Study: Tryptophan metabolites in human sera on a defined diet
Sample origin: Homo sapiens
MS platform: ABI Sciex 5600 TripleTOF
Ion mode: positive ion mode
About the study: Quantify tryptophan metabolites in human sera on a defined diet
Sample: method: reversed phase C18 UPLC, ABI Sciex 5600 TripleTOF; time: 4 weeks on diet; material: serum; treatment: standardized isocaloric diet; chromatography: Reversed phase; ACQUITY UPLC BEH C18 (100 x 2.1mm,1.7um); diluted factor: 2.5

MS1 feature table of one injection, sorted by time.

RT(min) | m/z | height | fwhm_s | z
1.61 | 139.016 | 2.9e2 | 11 | -
1.61 | 55.011 | 2.9e2 | 23 | -
1.61 | 129.030 | 1.7e2 | 11 | -
1.61 | 74.065 | 9.8e1 | 25 | -
1.65 | 136.053 | 6.6e2 | 16 | -
1.65 | 154.065 | 2.8e2 | 14 | -
1.65 | 130.097 | 2.1e2 | 16 | -
1.65 | 270.312 | 1.7e2 | 41 | -
1.65 | 155.195 | 1.5e2 | 9 | -
1.65 | 159.060 | 1.4e2 | 14 | -
1.65 | 117.066 | 9.9e1 | 30 | -
1.65 | 200.151 | 8.5e1 | 37 | -
1.73 | 87.051 | 1.7e2 | 18 | -
1.73 | 90.062 | 1.4e2 | 14 | -
1.73 | 211.133 | 9.6e1 | 23 | -
1.80 | 290.195 | 9.8e2 | 9 | 1
1.80 | 225.284 | 7.7e2 | 12 | -
1.80 | 371.148 | 5.4e2 | 14 | -
1.80 | 219.199 | 5.2e2 | 28 | -
1.80 | 150.945 | 3.8e2 | 51 | -
1.80 | 135.939 | 3.7e2 | 25 | -
1.80 | 149.107 | 3.7e2 | 30 | -
1.80 | 217.132 | 3.0e2 | 48 | -
1.80 | 130.084 | 2.9e2 | 14 | -
1.80 | 110.070 | 2.7e2 | 46 | -
1.80 | 139.125 | 2.7e2 | 14 | -
1.80 | 392.336 | 2.6e2 | 14 | -
1.80 | 122.108 | 2.5e2 | 9 | -
1.80 | 143.048 | 2.5e2 | 30 | -
1.80 | 132.078 | 2.5e2 | 12 | -
1.80 | 358.248 | 2.4e2 | 14 | -
1.80 | 239.118 | 2.2e2 | 21 | -
1.80 | 206.141 | 2.2e2 | 18 | -
1.80 | 279.128 | 2.1e2 | 51 | -
1.80 | 355.113 | 2.1e2 | 16 | -
1.80 | 199.133 | 2.0e2 | 32 | -
1.80 | 107.915 | 2.0e2 | 25 | -
1.80 | 127.160 | 1.9e2 | 21 | -
1.80 | 152.086 | 1.9e2 | 9 | -
1.80 | 143.122 | 1.6e2 | 16 | -
1.80 | 111.090 | 1.5e2 | 12 | -
1.80 | 282.315 | 1.4e2 | 18 | -
1.80 | 108.054 | 1.3e2 | 30 | -
1.80 | 115.097 | 1.3e2 | 7 | -
1.80 | 157.145 | 1.3e2 | 21 | -
1.80 | 191.127 | 1.2e2 | 32 | -
1.80 | 112.085 | 1.2e2 | 44 | -
1.80 | 297.120 | 1.2e2 | 16 | -
1.80 | 224.095 | 1.2e2 | 21 | -
1.80 | 201.093 | 1.1e2 | 14 | -
1.80 | 349.333 | 1.1e2 | 46 | -
1.80 | 99.088 | 1.1e2 | 21 | -
1.80 | 186.133 | 1.1e2 | 41 | -
1.80 | 139.090 | 1.0e2 | 25 | -
1.80 | 104.080 | 9.7e1 | 48 | -
1.80 | 156.082 | 8.8e1 | 30 | -
1.80 | 135.057 | 8.7e1 | 60 | -
1.80 | 132.942 | 8.7e1 | 16 | -
1.80 | 157.112 | 7.1e1 | 34 | -
1.80 | 97.109 | 6.9e1 | 12 | -
1.80 | 112.049 | 6.9e1 | 21 | -
1.80 | 188.076 | 6.9e1 | 14 | -
1.80 | 186.171 | 6.8e1 | 18 | -
1.84 | 109.086 | 6.7e2 | 11 | -
1.84 | 192.054 | 5.5e2 | 37 | 1
1.84 | 146.042 | 3.8e2 | 30 | 1
1.88 | 353.364 | 7.3e2 | 18 | -
1.88 | 465.504 | 6.9e2 | 11 | 1
1.88 | 391.334 | 5.7e2 | 11 | -
1.88 | 385.357 | 4.8e2 | 16 | -
1.88 | 100.084 | 4.7e2 | 11 | -
1.88 | 271.127 | 4.4e2 | 11 | -
1.88 | 205.109 | 4.1e2 | 25 | -
1.88 | 151.093 | 3.8e2 | 11 | -
1.88 | 313.180 | 3.1e2 | 14 | -
1.88 | 359.339 | 2.5e2 | 18 | -
1.88 | 114.102 | 2.5e2 | 11 | -
1.88 | 236.199 | 2.4e2 | 16 | -
1.88 | 128.044 | 2.0e2 | 14 | -
1.88 | 99.127 | 2.0e2 | 18 | -
1.88 | 125.071 | 2.0e2 | 11 | -
1.88 | 166.103 | 1.9e2 | 14 | -
1.88 | 263.988 | 1.8e2 | 14 | -
1.88 | 381.329 | 1.7e2 | 28 | -
1.88 | 281.958 | 1.7e2 | 28 | -
1.88 | 342.138 | 1.6e2 | 18 | -
1.88 | 257.144 | 1.6e2 | 14 | -
1.88 | 194.901 | 1.5e2 | 14 | -
1.88 | 95.057 | 1.5e2 | 21 | -
1.88 | 198.135 | 1.4e2 | 18 | -
1.88 | 147.129 | 1.3e2 | 21 | -
1.88 | 137.936 | 1.3e2 | 25 | -
1.88 | 161.112 | 1.3e2 | 11 | -
1.88 | 159.131 | 1.1e2 | 14 | -
1.88 | 155.121 | 1.1e2 | 30 | -
1.88 | 235.232 | 1.0e2 | 16 | -
1.88 | 170.136 | 8.7e1 | 16 | -
1.92 | 302.197 | 3.8e2 | 9 | -
1.92 | 341.138 | 2.0e2 | 37 | -
1.92 | 257.277 | 1.1e2 | 30 | -
1.92 | 212.117 | 9.1e1 | 28 | -
1.92 | 113.142 | 8.3e1 | 28 | -
1.96 | 148.948 | 6.6e2 | 48 | -
1.96 | 367.197 | 5.9e2 | 11 | -
1.96 | 133.942 | 4.7e2 | 28 | 1
1.96 | 384.351 | 2.8e2 | 25 | -
1.96 | 166.067 | 2.4e2 | 9 | -
1.96 | 115.050 | 1.4e2 | 21 | -
1.96 | 327.120 | 1.3e2 | 37 | -
1.96 | 371.364 | 1.3e2 | 23 | -
1.96 | 148.054 | 1.1e2 | 21 | -
1.96 | 172.151 | 9.9e1 | 32 | -
1.96 | 160.151 | 9.8e1 | 14 | -
1.96 | 150.039 | 8.6e1 | 11 | -
1.96 | 179.126 | 8.3e1 | 30 | -
1.96 | 133.040 | 7.7e1 | 34 | -
1.96 | 211.166 | 7.1e1 | 18 | -
2.00 | 183.072 | 3.7e2 | 11 | -
2.00 | 131.942 | 3.5e2 | 28 | 1
2.00 | 167.074 | 3.3e2 | 11 | -
2.00 | 176.947 | 1.2e2 | 21 | -
2.00 | 297.293 | 1.2e2 | 23 | -
2.00 | 195.141 | 1.1e2 | 30 | -
2.00 | 148.111 | 9.2e1 | 30 | -
2.00 | 158.172 | 9.0e1 | 44 | -
2.00 | 141.108 | 8.3e1 | 21 | -
2.00 | 169.213 | 8.3e1 | 41 | -
2.00 | 197.114 | 7.0e1 | 14 | -
2.00 | 230.129 | 6.9e1 | 28 | -
2.00 | 126.982 | 6.9e1 | 23 | -
2.03 | 162.075 | 4.1e2 | 11 | -
2.03 | 226.287 | 1.4e2 | 28 | -
2.03 | 180.121 | 1.4e2 | 28 | -
2.03 | 139.053 | 1.3e2 | 37 | -
2.03 | 285.859 | 1.2e2 | 23 | -
2.03 | 164.088 | 1.1e2 | 14 | -
2.03 | 110.970 | 1.1e2 | 16 | -
2.03 | 181.118 | 1.1e2 | 25 | -
2.03 | 354.368 | 9.6e1 | 14 | -
2.03 | 177.074 | 8.9e1 | 32 | -
2.03 | 243.911 | 7.9e1 | 21 | -
2.07 | 94.073 | 5.4e2 | 9 | -
2.07 | 136.088 | 4.8e2 | 7 | -
2.07 | 146.074 | 3.1e2 | 9 | -
2.07 | 128.079 | 1.8e2 | 16 | -
2.07 | 174.074 | 1.6e2 | 11 | -
2.07 | 174.167 | 1.4e2 | 14 | -
2.07 | 231.101 | 1.3e2 | 14 | -
2.07 | 118.075 | 9.5e1 | 7 | -
2.07 | 202.975 | 9.3e1 | 14 | -
2.07 | 215.998 | 8.5e1 | 25 | -
2.11 | 80.055 | 3.6e2 | 53 | -
2.11 | 98.992 | 2.7e2 | 53 | -
2.11 | 145.065 | 2.4e2 | 12 | -
2.11 | 255.263 | 2.3e2 | 14 | -
2.11 | 170.098 | 2.3e2 | 23 | -
2.11 | 200.097 | 2.0e2 | 23 | -
2.11 | 291.984 | 1.8e2 | 14 | -
2.11 | 127.062 | 1.8e2 | 16 | -
2.11 | 83.055 | 1.3e2 | 12 | -
2.11 | 153.072 | 1.2e2 | 14 | -
2.11 | 226.938 | 1.2e2 | 14 | -
2.11 | 143.097 | 1.2e2 | 48 | -
2.11 | 197.151 | 1.1e2 | 25 | -
2.11 | 167.054 | 1.1e2 | 18 | -
2.11 | 101.068 | 9.2e1 | 14 | -
2.11 | 142.981 | 9.1e1 | 12 | -
2.11 | 101.951 | 7.7e1 | 16 | -
2.11 | 141.999 | 7.3e1 | 12 | -
2.15 | 61.044 | 5.3e2 | 21 | -
2.15 | 155.018 | 4.3e2 | 11 | -
2.15 | 353.361 | 4.2e2 | 21 | -
2.15 | 59.053 | 3.1e2 | 23 | -
2.15 | 173.098 | 2.9e2 | 12 | -
2.15 | 175.995 | 2.3e2 | 16 | -
2.15 | 153.003 | 2.0e2 | 11 | -
2.15 | 206.999 | 1.3e2 | 16 | -
2.15 | 225.982 | 9.7e1 | 28 | -
2.15 | 118.950 | 7.1e1 | 14 | -
2.19 | 234.045 | 6.0e2 | 14 | -
2.19 | 203.995 | 3.5e2 | 14 | -
2.19 | 113.070 | 1.5e2 | 11 | -
2.19 | 160.114 | 1.4e2 | 9 | -
2.19 | 174.132 | 1.4e2 | 16 | -
2.19 | 191.960 | 1.3e2 | 18 | -
2.19 | 124.051 | 1.1e2 | 60 | -
2.19 | 204.111 | 9.4e1 | 16 | -
2.30 | 107.059 | 7.5e2 | 11 | -
2.30 | 119.719 | 5.9e2 | 9 | -
2.30 | 165.585 | 4.6e2 | 9 | -
2.30 | 188.089 | 4.2e2 | 11 | 1
2.30 | 148.091 | 3.2e2 | 9 | -
2.30 | 91.062 | 2.8e2 | 11 | -
2.30 | 175.027 | 2.7e2 | 9 | -
2.30 | 79.060 | 2.6e2 | 9 | -
2.30 | 93.078 | 2.4e2 | 11 | -
2.30 | 77.044 | 2.2e2 | 9 | -
2.30 | 105.079 | 1.2e2 | 14 | -
2.30 | 119.084 | 6.9e1 | 9 | -
2.34 | 258.011 | 2.2e2 | 9 | -
